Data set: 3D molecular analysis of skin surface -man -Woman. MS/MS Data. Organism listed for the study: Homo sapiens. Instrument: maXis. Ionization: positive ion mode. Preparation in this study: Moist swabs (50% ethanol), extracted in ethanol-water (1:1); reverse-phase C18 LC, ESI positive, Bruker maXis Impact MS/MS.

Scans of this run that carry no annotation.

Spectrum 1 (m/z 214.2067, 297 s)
No.;mz;Abund
1;212.1988;1000
2;193.1034;625
3;115.9545;604
4;183.1114;573
5;180.9767;500
6;209.7619;469
7;159.0855;458
8;174.9871;448
9;175.0240;417
10;176.1579;417
11;124.0350;406
12;196.9890;323
13;171.2036;187
14;171.0917;156

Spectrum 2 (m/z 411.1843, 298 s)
No.;mz;Abund
1;192.1036;1000
2;274.1801;1000
3;409.1796;942
4;374.1973;922
5;175.0714;883
6;280.1738;863
7;156.9466;843
8;165.0877;824
9;210.1368;824
10;354.2178;824
11;393.1765;824
12;134.9670;804
13;183.1007;804
14;223.1352;804
15;297.1938;804
16;352.0338;804
17;221.1479;785
18;318.1390;785

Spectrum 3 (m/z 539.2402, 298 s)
No.;mz;Abund
1;537.3334;1000
2;519.6516;533
3;501.0092;474
4;480.9843;423
5;251.1257;409
6;151.1128;380
7;95.0127;372
8;411.1872;372
9;532.2849;365
10;381.1550;358
11;515.9471;350
12;143.0782;343
13;487.3382;343
14;503.3303;343
15;521.3527;343
16;537.2979;336
17;147.1079;328
18;140.0661;321

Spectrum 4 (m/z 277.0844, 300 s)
No.;mz;Abund
1;189.0565;1000
2;275.1661;983
3;149.1351;867
4;237.9242;750
5;107.0458;700
6;261.2180;650
7;99.0608;633
8;174.9922;633
9;245.0308;600
10;261.1537;600
11;166.1402;550
12;260.1929;217
13;166.8181;150

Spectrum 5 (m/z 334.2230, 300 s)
No.;mz;Abund
1;235.1695;1000
2;298.2844;1000
3;311.1632;937
4;97.1017;905
5;209.0993;873
6;112.9883;794
7;249.0063;794
8;316.2845;778
9;280.1736;730
10;284.1986;698
11;319.1939;698
12;125.0944;651
13;187.1895;651
14;188.1492;651
15;238.0808;651
16;124.1191;603
17;261.2244;587
18;317.1527;524

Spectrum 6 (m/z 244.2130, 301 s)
No.;mz;Abund
1;103.0561;1000
2;207.1298;931
3;94.9234;708
4;77.1128;639
5;201.0739;625
6;162.1752;611
7;126.9667;597
8;93.9005;569
9;203.9912;541
10;242.2413;486
11;204.1731;444
12;207.1728;444
13;239.0645;417
14;229.1751;389
15;122.8298;333
16;149.9674;292
17;154.9408;264
18;130.1256;181

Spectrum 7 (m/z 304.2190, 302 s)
No.;mz;Abund
1;286.2731;1000
2;268.2628;527
3;82.9300;293
4;287.1982;283
5;109.1044;259
6;269.2688;244
7;148.0336;239
8;239.2614;234
9;251.1053;234
10;256.2630;234
11;108.9028;229
12;147.1174;229
13;250.9256;215
14;116.1087;210
15;118.1009;210
16;140.1319;210
17;238.2497;205
18;285.2766;205

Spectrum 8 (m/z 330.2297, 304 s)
No.;mz;Abund
1;241.1245;1000
2;151.1201;810
3;253.9201;793
4;236.0524;762
5;293.2171;762
6;137.0582;746
7;295.2801;746
8;279.0323;714
9;230.1216;698
10;269.0732;698
11;91.0565;667
12;259.1316;651
13;294.2834;651
14;312.2923;651
15;252.2042;635
16;165.0698;619
17;199.0698;619
18;292.9615;619

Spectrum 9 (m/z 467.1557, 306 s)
No.;mz;Abund
1;465.2490;1000
2;461.9417;722
3;434.7605;622
4;453.2782;589
5;111.0799;566
6;199.9384;566
7;251.1308;566
8;464.2429;555
9;464.0614;522
10;149.0574;511
11;219.1340;500
12;271.0453;500
13;348.0312;500
14;171.1415;489
15;177.0545;489
16;435.2752;489
17;450.2580;489
18;454.0454;489

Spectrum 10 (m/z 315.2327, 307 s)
No.;mz;Abund
1;254.2467;1000
2;298.2709;422
3;141.0714;190
4;268.0916;190
5;96.0612;187
6;155.1104;187
7;255.2579;187
8;226.0342;183
9;230.7471;175
10;95.0845;172
11;231.1766;172
12;247.0695;172
13;277.2202;172
14;169.0931;168
15;216.1277;168
16;222.0218;164
17;142.9069;160
18;257.0886;160

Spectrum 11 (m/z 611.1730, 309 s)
No.;mz;Abund
1;195.0971;1000
2;333.2151;983
3;609.3298;931
4;362.7067;897
5;208.1078;880
6;411.2153;880
7;579.2233;845
8;187.0997;828
9;553.2687;811
10;591.3029;793
11;131.0513;776
12;171.0343;776
13;489.1806;776
14;226.1478;759
15;227.9500;759
16;535.8076;741
17;597.3433;724
18;231.1764;707

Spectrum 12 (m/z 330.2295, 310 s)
No.;mz;Abund
1;294.2821;1000
2;295.2876;520
3;119.0654;450
4;163.0458;442
5;296.2579;419
6;322.6917;419
7;262.2549;411
8;312.1682;411
9;176.9459;388
10;315.2202;380
11;308.1656;364
12;278.2516;349
13;292.2569;349
14;150.1357;341
15;255.2125;341
16;292.2058;341
17;315.6590;341
18;310.2057;326
